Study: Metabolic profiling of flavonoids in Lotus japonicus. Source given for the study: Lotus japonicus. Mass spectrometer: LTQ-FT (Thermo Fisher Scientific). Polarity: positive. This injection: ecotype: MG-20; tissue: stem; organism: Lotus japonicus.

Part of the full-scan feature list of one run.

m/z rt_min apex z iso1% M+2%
1139.599 39.19 2.2e4 - - -
1140.653 39.20 2.9e4 - - -
334.150 39.21 1.6e4 - - -
1102.658 39.21 1.4e4 - - -
609.268 39.23 2.1e4 - - -
235.180 39.23 1.4e4 - - -
333.646 39.24 2.4e4 2 29 -
1101.655 39.24 2.3e4 - - -
989.462 39.24 2.2e4 1 45 -
494.748 39.24 1.7e4 2 41 -
885.317 39.24 1.7e4 1 50 -
298.092 39.24 1.6e4 - - -
1012.480 39.24 1.3e4 - - -
333.649 39.26 5.0e4 2 37 -
690.283 39.26 4.5e4 - - -
821.247 39.26 1.6e4 - - -
222.434 39.26 1.5e4 3 33 -
1011.477 39.27 3.0e4 - - -
729.211 39.27 2.7e4 - - -
250.209 39.28 4.0e4 - - -
730.213 39.28 2.3e4 - - -
376.038 39.29 7.1e4 - - -
816.292 39.29 3.7e4 1 45 -
810.389 39.30 6.0e4 - - -
380.032 39.30 5.4e4 - - -
730.281 39.30 2.4e4 - - -
625.034 39.30 2.2e4 - - -
633.400 39.31 1.4e4 - - -
1275.546 39.32 3.7e4 - - -
627.813 39.32 1.3e4 - - -
691.287 39.33 1.9e4 - - -
303.047 39.34 1.5e4 - - -
378.035 39.35 7.6e4 - - -
578.150 39.35 6.3e4 1 27 -
626.809 39.35 5.7e4 2 70 -
298.092 39.35 4.3e4 - - -
1107.558 39.35 3.6e4 1 63 -
266.232 39.35 3.5e4 - - -
729.275 39.35 3.2e4 - - -
623.037 39.35 2.6e4 - - -
580.097 39.35 2.6e4 2 57 -
1265.110 39.35 2.1e4 - - -
813.463 39.35 2.0e4 1 60 -
271.188 39.35 1.9e4 - - -
492.243 39.35 1.8e4 - - -
599.071 39.35 1.6e4 - - -
1275.598 39.37 8.2e4 1 71 28
879.129 39.37 4.1e4 1 52 -
1092.567 39.37 3.9e4 - - -
626.799 39.37 2.8e4 2 58 -
1263.132 39.37 2.5e4 - - -
615.043 39.37 2.1e4 - - -
479.761 39.37 1.7e4 2 57 -
770.251 39.38 2.1e4 - - -
846.266 39.38 8.3e4 1 40 13
1262.130 39.38 2.8e4 2 109 -
851.222 39.38 2.0e4 - - -
895.101 39.38 2.0e4 1 50 -
769.268 39.38 1.7e4 - - -
1091.563 39.40 6.4e4 - - -
1254.117 39.40 4.1e4 1 50 -
583.106 39.40 2.8e4 - - -
764.312 39.40 2.7e4 1 39 -
384.006 39.40 1.4e4 - - -
1265.611 39.40 1.4e4 - - -
711.177 39.42 2.0e4 1 36 -
1263.635 39.42 1.5e4 - - -
1264.608 39.44 2.9e4 - - -
1270.641 39.46 1.5e4 - - -
1101.655 39.46 2.2e4 1 72 -
249.206 39.49 3.8e4 - - -
695.292 39.49 1.4e4 - - -
235.180 39.51 1.4e4 - - -
249.206 39.57 3.7e4 - - -
751.263 39.58 6.5e4 - - -
733.231 39.59 2.6e4 1 30 -
729.281 39.60 3.9e4 - - -
693.239 39.60 3.1e4 - - -
1240.603 39.62 7.7e4 - - -
711.270 39.62 5.2e4 1 30 -
945.505 39.62 3.5e4 1 54 -
752.266 39.62 1.9e4 - - -
728.276 39.63 3.7e4 - - -
249.206 39.63 3.3e4 - - -
380.032 39.63 2.5e4 1 18 -
550.848 39.63 1.9e4 1 40 -
1261.581 39.63 1.4e4 - - -
1241.606 39.65 2.6e4 - - -
207.160 39.66 8.7e4 - - -
266.232 39.67 3.8e4 - - -
694.242 39.68 1.3e4 - - -
578.314 39.69 1.4e4 - - -
271.188 39.70 2.7e4 - - -
848.297 39.74 5.8e4 1 44 13
249.206 39.74 3.6e4 - - -
853.252 39.74 1.9e4 - - -
235.180 39.74 1.3e4 - - -
378.035 39.76 5.8e4 - - -
1102.658 39.76 1.4e4 - - -
562.334 39.78 2.0e4 - - -
